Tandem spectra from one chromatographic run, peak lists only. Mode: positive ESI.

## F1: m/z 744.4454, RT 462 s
- 744.451 100
- 741.467 16
- 384.190 12
- 712.388 11
- 733.433 10
- 135.063 10
- 736.927 10
- 674.421 10
- 384.229 10
- 193.196 10
- 740.975 10
- 252.869 9
- 381.313 9
- 728.914 9

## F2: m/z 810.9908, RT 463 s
- 311.296 100
- 778.423 99
- 743.438 79
- 800.985 70
- 745.454 66
- 787.841 62
- 270.972 61
- 698.317 61
- 681.058 58
- 809.489 58
- 807.522 56
- 306.932 51
- 678.910 51
- 608.306 49

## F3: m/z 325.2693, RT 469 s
- 325.271 100
- 285.277 14
- 279.937 13
- 267.270 9
- 283.850 7
- 311.841 2

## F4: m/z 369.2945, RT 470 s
- 369.300 100
- 341.993 18
- 184.894 17
- 347.147 16
- 296.839 8
- 226.985 3

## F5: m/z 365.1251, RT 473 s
- 226.955 100
- 265.723 77
- 158.969 59
- 250.860 56
- 198.852 51
- 294.942 49
- 202.883 47
- 198.177 44
- 244.838 37
- 327.227 17

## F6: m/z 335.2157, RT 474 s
- 335.219 100
- 245.193 74
- 290.190 59
- 333.191 57
- 200.952 56
- 165.903 54
- 199.774 54
- 205.195 53
- 309.354 46
- 135.047 16

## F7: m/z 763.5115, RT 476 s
- 694.440 100
- 694.949 75
- 760.495 73
- 760.981 49
- 759.496 34
- 696.479 31
- 763.515 31
- 748.775 28
- 761.494 28
- 706.378 27
- 691.775 26
- 693.897 26
- 670.571 25
- 760.679 25

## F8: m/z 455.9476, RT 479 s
- 455.951 100
- 265.143 23
- 410.285 20
- 413.262 19
- 454.280 19
- 453.882 18
- 380.812 16
- 414.869 16
- 369.264 15
- 257.246 15
- 229.999 14
- 413.306 14
- 379.353 14
- 453.161 13

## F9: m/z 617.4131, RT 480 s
- 617.415 100
- 615.374 39
- 615.701 29
- 614.880 23
- 505.781 20
- 614.378 19
- 561.324 19
- 166.088 17
- 210.116 17
- 613.698 17
- 614.429 17
- 505.280 16
- 598.718 16
- 411.790 15

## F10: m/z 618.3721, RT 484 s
- 584.379 100
- 584.885 86
- 585.383 51
- 578.611 26
- 615.716 25
- 593.024 21
- 490.283 19
- 585.881 19
- 582.370 18
- 359.157 17
- 396.867 17
- 583.033 17
- 252.091 17
- 281.929 16

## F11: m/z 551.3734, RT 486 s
- 548.842 100
- 518.345 94
- 548.341 84
- 518.840 70
- 519.348 48
- 551.374 41
- 549.342 40
- 549.852 33
- 527.315 28
- 439.255 25
- 520.304 25
- 518.934 24
- 220.939 23
- 508.536 22

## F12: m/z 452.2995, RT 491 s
- 452.302 100
- 441.318 9
- 415.933 3
- 241.761 3
- 243.159 2
- 177.110 2
- 441.823 2
- 329.177 2
- 344.257 2
- 442.315 2
- 320.180 2
- 414.266 2
- 450.352 2
- 449.823 2

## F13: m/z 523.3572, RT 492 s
- 523.363 100
- 521.340 50
- 452.805 34
- 458.183 33
- 310.321 28
- 411.819 28
- 260.795 27
- 269.758 25
- 381.292 25
- 320.871 25
- 486.101 23
- 350.329 21
- 519.460 21
- 463.785 20

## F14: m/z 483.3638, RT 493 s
- 460.264 100
- 453.301 89
- 452.303 81
- 237.218 77
- 324.239 77
- 423.349 77
- 356.161 74
- 440.761 74
- 98.994 72
- 443.305 68
- 481.478 63
- 367.339 60
- 400.938 56
- 483.364 56

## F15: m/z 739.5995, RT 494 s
- 381.297 100
- 382.298 35
- 383.300 23
- 715.777 13
- 736.480 12
- 240.923 11
- 216.192 10
- 358.275 10
- 720.417 10
- 735.113 10
- 736.435 10
- 715.420 10
- 239.819 10
- 311.883 10

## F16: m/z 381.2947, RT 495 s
- 381.296 100
- 163.146 9
- 283.743 8
- 379.298 6
- 296.091 5
- 237.181 5
- 354.967 5
- 240.966 3

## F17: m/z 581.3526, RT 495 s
- 581.359 100
- 579.365 16
- 578.878 11
- 322.242 11
- 570.885 10
- 579.659 10
- 375.910 9
- 548.842 9
- 570.367 9
- 578.687 7
- 578.918 7
- 260.198 7
- 445.831 6
- 442.877 6

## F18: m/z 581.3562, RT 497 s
- 581.354 100
- 579.655 51
- 579.358 28
- 579.401 23
- 577.874 20
- 536.896 19
- 261.110 18
- 265.094 18
- 501.817 17
- 545.825 17
- 488.363 17
- 578.482 17
- 239.831 16
- 578.663 16

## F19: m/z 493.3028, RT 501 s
- 493.307 100
- 490.832 16
- 312.302 10
- 476.286 9
- 381.311 9
- 460.312 9
- 482.308 8
- 184.886 7
- 311.286 7
- 354.259 7
- 382.284 7
- 424.931 7
- 270.966 7
- 327.872 7

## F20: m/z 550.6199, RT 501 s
- 550.625 100
- 299.352 30
- 469.810 14
- 517.833 13
- 323.215 13
- 515.318 13
- 178.115 11
- 518.331 11
- 337.105 10
- 298.349 10
- 297.326 10
- 327.202 9
- 520.323 9
- 162.966 9

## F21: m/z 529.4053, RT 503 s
- 529.409 100
- 495.838 15
- 193.766 10
- 503.598 10
- 316.732 9
- 496.320 9
- 507.935 9
- 390.230 9
- 226.951 8
- 110.006 8
- 495.315 8
- 91.112 7
- 153.052 7
- 311.736 7

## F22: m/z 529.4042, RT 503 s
- 529.408 100
- 526.305 10
- 359.889 10
- 465.484 9
- 508.523 8
- 376.196 8
- 485.350 8
- 268.951 8
- 511.588 7
- 496.756 7
- 494.580 7
- 330.668 7
- 216.860 6
- 464.060 6

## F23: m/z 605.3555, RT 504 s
- 583.030 100
- 582.692 63
- 583.370 49
- 581.341 30
- 582.634 19
- 553.328 18
- 583.717 18
- 572.732 17
- 602.064 17
- 603.407 17
- 584.005 16
- 559.676 16
- 602.673 16
- 568.023 15

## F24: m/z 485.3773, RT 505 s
- 485.380 100
- 158.961 11
- 418.868 10
- 117.054 9
- 90.975 9
- 153.962 9
- 451.278 9
- 483.226 8
- 312.854 8
- 352.911 8
- 387.898 8
- 473.809 8
- 291.700 6
- 132.987 4

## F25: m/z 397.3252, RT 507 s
- 397.326 100
- 395.318 29
- 199.066 17
- 333.853 17
- 327.865 16
- 395.270 15
- 267.172 14
- 351.809 14
- 358.192 13
- 371.815 13
- 372.053 12
- 293.082 8
- 395.361 6

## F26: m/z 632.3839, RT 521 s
- 598.397 100
- 598.894 73
- 599.393 29
- 226.954 18
- 566.888 18
- 554.372 16
- 599.899 15
- 498.888 14
- 534.073 12
- 590.061 12
- 291.778 12
- 555.300 11
- 629.378 11
- 562.861 11

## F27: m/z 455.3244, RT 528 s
- 455.330 100
- 188.101 32
- 330.179 32
- 329.191 31
- 232.133 29
- 161.905 28
- 452.839 28
- 330.682 27
- 453.801 27
- 210.111 27
- 150.993 25
- 255.149 24
- 453.166 24
- 412.279 23

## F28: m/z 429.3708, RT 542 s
- 226.950 100
- 429.372 86
- 105.071 22
- 203.153 21
- 227.946 18
- 229.152 16
- 139.111 16
- 362.947 16
- 369.085 15
- 427.302 15
- 197.130 15
- 173.133 14
- 158.964 13
- 427.257 13

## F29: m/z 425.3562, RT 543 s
- 425.361 100
- 304.976 7
- 357.439 6
- 277.177 5
- 252.986 5
- 218.920 5
- 338.418 5
- 381.271 5
- 301.061 4
- 377.812 4
- 268.231 4
- 291.164 4
- 359.757 4
- 416.895 4

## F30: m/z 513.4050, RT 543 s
- 188.109 100
- 226.949 83
- 373.707 78
- 511.377 76
- 511.408 66
- 224.074 64
- 447.906 64
- 510.850 64
- 330.841 56
- 242.920 53
- 224.160 49
- 240.118 46
- 332.015 36
- 456.272 20

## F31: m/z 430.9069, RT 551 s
- 362.931 100
- 294.939 69
- 226.950 54
- 150.849 25
- 78.005 22
- 221.220 21
- 225.162 21
- 225.016 20
- 429.318 20
- 429.382 20
- 179.001 19
- 311.300 19
- 407.990 19
- 430.913 19

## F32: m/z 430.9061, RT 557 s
- 226.948 100
- 362.928 34
- 391.985 22
- 294.891 20
- 429.315 17
- 430.906 16
- 363.090 16
- 363.925 16
- 428.887 16
- 158.962 15
- 296.950 15
- 313.301 14
- 320.867 14
- 227.957 13

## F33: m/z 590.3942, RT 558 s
- 590.396 100
- 587.430 63
- 252.875 61
- 588.406 59
- 582.423 58
- 263.131 50
- 588.737 48
- 496.378 39
- 321.860 37
- 249.157 35
- 565.032 35
- 542.658 34
- 549.397 34
- 286.971 32

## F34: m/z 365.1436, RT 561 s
- 226.951 100
- 115.920 26
- 335.769 25
- 362.227 24
- 294.946 24
- 263.131 23
- 126.945 22
- 317.217 18
- 363.178 18
- 228.960 16
- 261.217 16
- 325.153 14
- 363.277 14
- 292.939 12

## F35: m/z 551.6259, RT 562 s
- 551.632 100
- 298.345 96
- 299.350 28
- 505.775 20
- 344.054 18
- 487.040 18
- 255.140 17
- 505.605 17
- 195.068 17
- 265.788 17
- 389.915 17
- 177.115 16
- 517.312 15
- 536.980 15

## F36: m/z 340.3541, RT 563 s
- 340.358 100
- 338.340 46
- 338.202 24
- 168.141 23
- 303.300 23
- 338.112 22
- 141.016 18
- 278.331 18
- 328.355 17
- 277.233 16
- 279.332 14
- 279.132 11
- 137.011 10

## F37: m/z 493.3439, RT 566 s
- 493.338 100
- 381.289 85
- 352.141 46
- 486.701 46
- 455.311 39
- 222.159 37
- 223.210 37
- 240.920 36
- 343.902 32
- 423.013 32
- 383.297 31
- 349.223 31
- 212.262 29
- 252.878 28

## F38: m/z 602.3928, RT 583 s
- 602.401 100
- 498.909 75
- 226.951 65
- 600.370 41
- 498.985 40
- 256.283 34
- 463.905 34
- 161.015 33
- 311.286 33
- 536.873 33
- 158.963 32
- 468.897 31
- 537.898 31
- 435.312 31

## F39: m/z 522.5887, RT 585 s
- 522.596 100
- 317.919 25
- 184.880 23
- 221.054 22
- 385.874 22
- 323.136 22
- 298.349 19
- 271.316 18
- 296.329 18
- 352.889 17
- 431.207 17
- 214.775 17
- 454.153 16
- 270.316 15

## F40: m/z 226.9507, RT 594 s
- 158.962 100
- 162.986 47
- 81.059 37
- 211.122 36
- 116.973 35
- 164.995 33
- 135.944 31
- 182.082 31
- 163.986 27
- 109.125 21
- 128.951 9

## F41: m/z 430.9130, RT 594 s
- 226.952 100
- 158.968 19
- 294.939 14
- 122.855 11
- 162.042 9
- 162.989 9
- 203.179 9
- 87.931 9
- 243.097 8
- 362.920 8
- 365.125 8
- 173.214 7
- 429.279 7
- 395.224 6

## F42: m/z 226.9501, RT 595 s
- 158.964 100
- 90.979 24
- 142.992 21
- 195.143 20
- 225.137 20
- 143.965 18
- 162.988 17
- 145.956 16
- 143.111 16
- 159.961 16
- 209.105 15
- 115.967 14
- 226.949 11

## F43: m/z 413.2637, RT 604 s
- 413.260 100
- 358.738 18
- 131.073 18
- 95.095 15
- 301.140 15
- 228.198 15
- 380.055 15
- 351.705 14
- 211.148 14
- 197.105 13
- 332.044 13
- 317.334 12
- 346.899 12
- 411.310 10

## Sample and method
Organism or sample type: Homo sapiens
MS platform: maXis
Clinical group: healthy
Extract: ethanol-water (1:1)
Material: skin swab
Method: electrospray ionization (positive), C18 reverse phase, maXis Impact
Dataset: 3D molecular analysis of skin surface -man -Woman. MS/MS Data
